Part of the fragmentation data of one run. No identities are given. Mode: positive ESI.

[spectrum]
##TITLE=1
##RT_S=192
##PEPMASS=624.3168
        #        MZ    Height
        1  477.9888        37
        2  540.0066       101
        3  558.0172        36
        4  622.0290       999

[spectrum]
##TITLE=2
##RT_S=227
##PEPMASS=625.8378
        #        MZ    Height
        1  127.0861        34
        2  155.0826        49
        3  393.9702        29
        4  413.9756        23
        5  415.9696        24
        6  455.9880        27
        7  475.9988        32
        8  477.9930        24
        9  478.9925        41
       10  540.0068        72
       11  541.0107        86
       12  558.0099        22
       13  559.0208        26
       14  622.0300       365
       15  623.0325       999
       16  624.0338       163

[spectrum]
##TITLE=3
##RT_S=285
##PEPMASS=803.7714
        #        MZ    Height
        1  110.0717       123
        2  120.0805       660
        3  121.0845       104
        4  129.1014       394
        5  156.0751       259
        6  173.1303        84
        7  197.0921        92
        8  254.1129       116
        9  255.1083       104
       10  273.1175        93
       11  355.2138        84
       12  358.2109       124
       13  373.1900       585
       14  374.1838       142
       15  386.2020       103
       16  401.1825       999
       17  402.1829       215
       18  514.2668       359
       19  515.2692       161
       20  588.2686        89
       21  613.3372       189
       22  803.7808       113

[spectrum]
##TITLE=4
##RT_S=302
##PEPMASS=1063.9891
        #        MZ    Height
        1  129.1040       144
        2  147.0801        84
        3  676.3138        65
        4  783.3599        55
        5  899.4155        57
        6  915.4017        57
        7  977.9763        74
        8  990.4560        87
        9 1044.4325        59
       10 1063.9911       999

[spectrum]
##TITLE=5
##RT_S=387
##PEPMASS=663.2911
        #        MZ    Height
        1  155.0101       238
        2  173.0200        48
        3  211.0351        34
        4  229.0479        56
        5  234.9768        31
        6  247.0569        36
        7  263.2385        32
        8  291.0049        24
        9  309.0136        25
       10  337.2059        22
       11  337.2743       999
       12  338.2782       226
       13  339.2799        43
       14  473.2658        25
       15  622.0300       406
       16  623.0307        27

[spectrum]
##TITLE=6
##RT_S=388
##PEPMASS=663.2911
        #        MZ    Height
        1   95.0857        26
        2   98.9837        28
        3  123.1157        24
        4  155.0108       240
        5  173.0209        47
        6  211.0352        24
        7  229.0476        79
        8  234.9736        24
        9  247.0594        57
       10  263.2322        24
       11  290.9983        32
       12  309.0110        23
       13  337.2734       999
       14  338.2769       191
       15  339.2741        21
       16  540.0025        23
       17  622.0295       365
       18  623.0322        34

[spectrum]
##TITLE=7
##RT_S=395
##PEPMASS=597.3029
        #        MZ    Height
        1   95.0836        41
        2   98.9854        92
        3  107.0854        33
        4  155.0102       161
        5  161.1302        33
        6  173.0196        40
        7  245.2238        37
        8  261.0371        50
        9  263.2351        80
       10  317.0669        25
       11  319.2682        21
       12  335.0755        52
       13  337.2726       999
       14  338.2777       255
       15  339.2839        43

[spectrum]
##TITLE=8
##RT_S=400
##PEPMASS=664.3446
        #        MZ    Height
        1  122.0592        34
        2  152.0690        52
        3  155.0085        26
        4  188.0910       162
        5  189.0964        21
        6  206.1057        45
        7  276.0622        21
        8  286.9892        86
        9  294.0833        25
       10  337.2733        61
       11  361.2732       186
       12  362.2798        59
       13  485.2023       143
       14  486.2079        58
       15  540.0064        53
       16  558.0226        26
       17  562.2972        44
       18  580.2994       116
       19  581.3100        67
       20  622.0292       999
       21  623.0352        64
       22  646.3287        20

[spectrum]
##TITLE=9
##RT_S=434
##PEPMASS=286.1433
        #        MZ    Height
        1  112.0721        42
        2  115.0540       236
        3  118.9222        41
        4  135.0426       516
        5  136.9315       231
        6  138.0920        89
        7  143.0478       318
        8  154.9416       195
        9  159.0419        50
       10  171.0434       203
       11  172.9516       158
       12  173.0582        96
       13  190.9607       102
       14  201.0546       999
       15  202.0563       163
       16  210.9671        84
       17  228.9765        70
       18  286.1469       214

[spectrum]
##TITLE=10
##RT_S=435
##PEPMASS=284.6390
        #        MZ    Height
        1  115.0556       203
        2  118.9156        58
        3  135.0422       457
        4  136.9306       235
        5  143.0490       292
        6  154.9422       183
        7  171.0463       134
        8  172.9519       185
        9  173.0572        96
       10  190.9625       227
       11  201.0542       999
       12  202.0581       110
       13  210.9666        52
       14  228.9775       152
       15  282.3020        76

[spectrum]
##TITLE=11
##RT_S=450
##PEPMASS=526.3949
        #        MZ    Height
        1  155.0105        23
        2  184.0729       173
        3  227.2003       999
        4  228.2038       154
        5  341.3048       154
        6  342.3104        43

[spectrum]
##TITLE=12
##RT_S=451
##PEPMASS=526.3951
        #        MZ    Height
        1  124.9989        24
        2  184.0731       629
        3  185.0764        30
        4  227.2003       999
        5  228.2036       160
        6  341.3057       154
        7  342.3087        31

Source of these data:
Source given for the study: food metagenome
Acquired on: maXis
Preparation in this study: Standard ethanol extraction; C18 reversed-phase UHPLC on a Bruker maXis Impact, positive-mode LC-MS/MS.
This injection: extract: ethanol; method: C18 RP-UHPLC, positive mode, maXis Impact
Project: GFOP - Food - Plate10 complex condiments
